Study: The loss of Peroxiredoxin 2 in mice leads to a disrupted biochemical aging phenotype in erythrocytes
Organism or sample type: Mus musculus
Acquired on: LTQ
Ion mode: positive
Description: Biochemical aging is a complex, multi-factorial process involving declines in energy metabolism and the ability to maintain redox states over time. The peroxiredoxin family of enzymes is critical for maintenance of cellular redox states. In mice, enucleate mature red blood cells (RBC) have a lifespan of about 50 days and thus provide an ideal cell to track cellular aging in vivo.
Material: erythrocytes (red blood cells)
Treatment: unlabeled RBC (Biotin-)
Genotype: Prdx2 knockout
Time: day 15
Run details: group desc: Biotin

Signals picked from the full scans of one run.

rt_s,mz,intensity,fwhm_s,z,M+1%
235,409.0,1.0e4,6,-,-
235,113.2,9.3e3,14,-,-
236,496.4,5.6e4,2,1,10
236,116.2,1.6e4,57,-,-
236,310.1,1.5e4,2,-,-
236,346.1,1.2e4,20,-,-
236,487.7,1.0e4,2,-,-
237,319.0,1.4e4,3,-,-
237,318.1,1.3e4,6,-,-
238,190.1,6.4e4,4,-,-
238,222.0,4.3e4,3,-,-
238,511.7,1.7e4,2,-,-
238,172.3,5.3e4,25,-,-
238,511.4,4.2e4,2,1,26
238,227.1,3.9e4,4,-,-
238,238.1,1.4e4,3,-,-
238,471.0,5.0e4,2,1,23
238,518.4,3.9e4,2,1,17
238,153.1,3.1e4,37,-,-
238,366.2,2.0e4,2,1,40
238,221.1,1.9e4,5,-,-
239,178.1,3.6e4,39,-,-
239,287.1,1.5e4,4,-,-
239,408.6,1.1e4,5,-,-
239,261.1,1.1e4,15,-,-
239,484.2,1.1e4,3,-,-
239,390.4,1.1e4,4,-,-
240,230.1,3.0e4,3,-,-
240,333.0,2.0e4,3,-,-
240,476.1,9.0e3,3,-,-
240,533.4,4.5e4,2,1,24
240,411.0,2.0e4,4,-,-
240,258.1,1.4e4,20,-,-
240,561.9,1.1e4,3,-,-
241,540.4,4.6e4,2,1,26
241,294.2,9.9e3,5,-,-
241,347.6,9.8e3,4,-,-
241,277.1,9.5e3,12,-,-
241,114.2,4.8e4,73,-,-
241,301.1,1.4e4,38,-,-
242,394.4,4.2e4,11,-,-
242,274.1,1.3e4,33,-,-
242,911.1,4.0e4,2,1,37
242,483.8,1.0e4,3,-,-
243,164.1,4.9e4,66,-,-
243,555.4,4.1e4,2,1,30
243,321.2,1.1e4,5,-,-
243,547.0,1.0e4,3,-,-
243,312.2,5.2e4,2,-,-
243,562.3,3.9e4,2,1,18
243,208.1,3.1e4,40,-,-
243,410.4,1.3e4,8,-,-
244,406.7,9.1e3,6,-,-
244,254.1,2.7e4,3,-,-
244,268.1,2.1e4,3,-,-
244,359.3,9.9e3,4,-,-
245,478.2,2.2e4,2,1,20
245,569.0,1.2e4,3,1,33
245,141.2,1.7e4,29,-,-
245,578.0,1.3e4,2,1,58
245,475.7,1.1e4,6,1,50
246,332.2,1.8e4,6,-,-
246,356.1,5.3e4,2,1,30
246,155.1,3.5e4,26,-,-
246,411.5,3.1e4,12,-,-
246,407.4,1.5e4,10,-,-
246,355.3,9.5e3,4,-,-
246,390.3,9.1e3,4,-,-
247,599.3,2.8e4,2,-,-
247,329.2,2.0e4,8,-,-
247,414.2,1.3e4,2,-,-
247,606.4,2.5e4,2,-,-
247,575.7,1.1e4,5,-,-
247,947.1,9.5e3,5,-,-
248,270.0,4.1e4,2,-,-
248,271.1,1.8e4,6,-,-
248,287.0,1.7e4,3,-,-
248,328.1,1.3e4,4,-,-
248,439.2,9.6e3,4,-,-
248,609.6,9.0e3,3,-,-
248,292.1,1.2e4,3,-,-
249,621.5,3.0e4,2,1,40
249,160.2,2.9e4,27,-,-
249,420.2,1.4e4,3,-,-
249,629.0,1.2e4,2,-,-
249,156.2,9.0e3,18,-,-
249,424.9,1.8e4,2,-,-
249,322.1,1.6e4,6,-,-
249,341.4,1.1e4,3,-,-
249,361.2,1.1e4,3,-,-
249,619.3,9.1e3,2,-,-
250,347.1,2.1e4,2,-,-
250,345.1,1.0e4,9,-,-
250,946.3,2.7e4,6,-,-
250,458.4,1.3e4,4,-,-
250,536.1,1.0e4,5,-,-
250,606.1,9.2e3,2,-,-
250,405.5,4.1e4,2,1,29
250,255.0,3.5e4,2,-,-
250,226.1,2.7e4,2,-,-
250,216.1,2.6e4,68,-,-
250,326.2,1.9e4,6,-,-
250,435.0,1.6e4,3,1,32
250,644.1,1.4e4,2,-,-
250,404.5,1.1e4,3,-,-
250,284.1,1.1e4,12,-,-
250,643.1,9.8e3,5,-,-
251,233.2,2.9e4,2,-,-
251,253.1,1.9e4,4,-,-
251,650.4,1.4e4,2,1,26
251,194.3,6.2e4,4,-,-
251,315.2,2.5e4,2,-,-
251,319.1,1.2e4,6,-,-
252,390.0,2.7e4,2,-,-
252,368.2,1.0e4,3,-,-
252,483.6,1.0e4,5,-,-
252,502.0,1.0e4,3,-,-
252,389.0,1.0e4,2,-,-
252,321.5,1.0e4,3,-,-
252,393.2,9.1e3,2,-,-
252,388.2,1.5e4,2,-,-
252,665.6,1.1e4,2,-,-
252,375.0,1.0e4,2,-,-
252,671.3,2.1e4,2,-,-
252,594.0,1.5e4,2,-,-
252,521.6,1.4e4,4,-,-
252,376.4,9.9e3,2,-,-
252,642.1,9.4e3,2,-,-
253,672.7,1.8e4,4,-,-
253,372.8,1.8e4,2,-,-
253,551.9,1.1e4,4,-,-
253,187.0,4.4e4,63,-,-
254,402.3,1.5e4,3,-,-
254,709.6,1.2e4,3,-,-
254,433.2,4.8e4,2,1,24
254,464.4,4.2e4,1,1,14
254,687.5,2.0e4,2,-,-
254,238.1,1.1e4,2,-,-
254,492.1,9.4e3,3,-,-
255,469.1,2.8e4,2,1,16
255,540.7,1.0e4,2,-,-
255,489.7,9.6e3,4,-,-
255,411.9,1.8e4,15,-,-
256,666.2,6.5e4,2,1,26
256,483.8,3.1e4,2,-,-
256,479.1,2.5e4,3,-,-
256,215.1,2.2e4,30,-,-
256,264.1,1.9e4,5,-,-
256,174.2,5.1e4,30,-,-
256,356.1,1.2e4,4,-,-
257,157.1,3.8e4,25,-,-
257,394.4,3.3e4,5,-,-
257,390.3,2.7e4,3,-,-
257,355.1,1.8e4,3,-,-
257,294.1,1.8e4,4,-,-
257,521.0,1.2e4,3,-,-
257,140.2,9.5e3,13,-,-
257,493.5,3.5e4,2,1,27
257,498.2,1.9e4,2,1,49
257,255.2,1.6e4,9,-,-
257,372.2,1.3e4,3,-,-
257,495.4,1.1e4,2,-,-
257,488.3,1.0e4,2,-,-
258,175.0,5.5e4,71,-,-
258,302.2,3.6e4,2,-,-
258,315.1,2.5e4,2,-,-
258,303.2,1.8e4,5,-,-
258,337.0,1.3e4,14,-,-
258,504.8,1.3e4,5,-,-
258,578.1,1.1e4,3,-,-
258,373.3,9.1e3,10,-,-
258,373.7,9.7e3,3,-,-
258,502.8,9.3e3,3,-,-
258,508.5,3.2e4,2,-,-
259,513.1,2.0e4,2,1,25
259,307.0,1.3e4,9,-,-
259,410.1,1.2e4,12,-,-
259,154.2,1.0e4,14,-,-
259,413.2,1.6e4,4,1,40
259,311.2,1.2e4,4,-,-
259,517.5,1.2e4,2,-,-
259,508.1,9.4e3,3,-,-
260,523.1,4.7e4,2,1,28
260,412.5,1.6e4,9,-,-
260,445.3,1.3e4,5,-,-
260,522.3,1.1e4,4,-,-
260,505.1,1.1e4,3,1,44
260,422.0,1.0e4,2,-,-
260,393.2,9.9e3,5,-,-
260,547.1,9.1e3,3,-,-
260,314.2,3.9e4,2,-,-
260,527.8,2.9e4,1,1,47
260,117.2,1.3e4,16,-,-
260,521.8,1.0e4,5,-,-
261,446.1,1.0e4,7,-,-
261,178.1,2.9e4,30,-,-
261,977.0,2.5e4,4,-,-
261,542.8,1.8e4,2,-,-
261,578.5,1.5e4,4,-,-
261,541.9,1.3e4,3,-,-
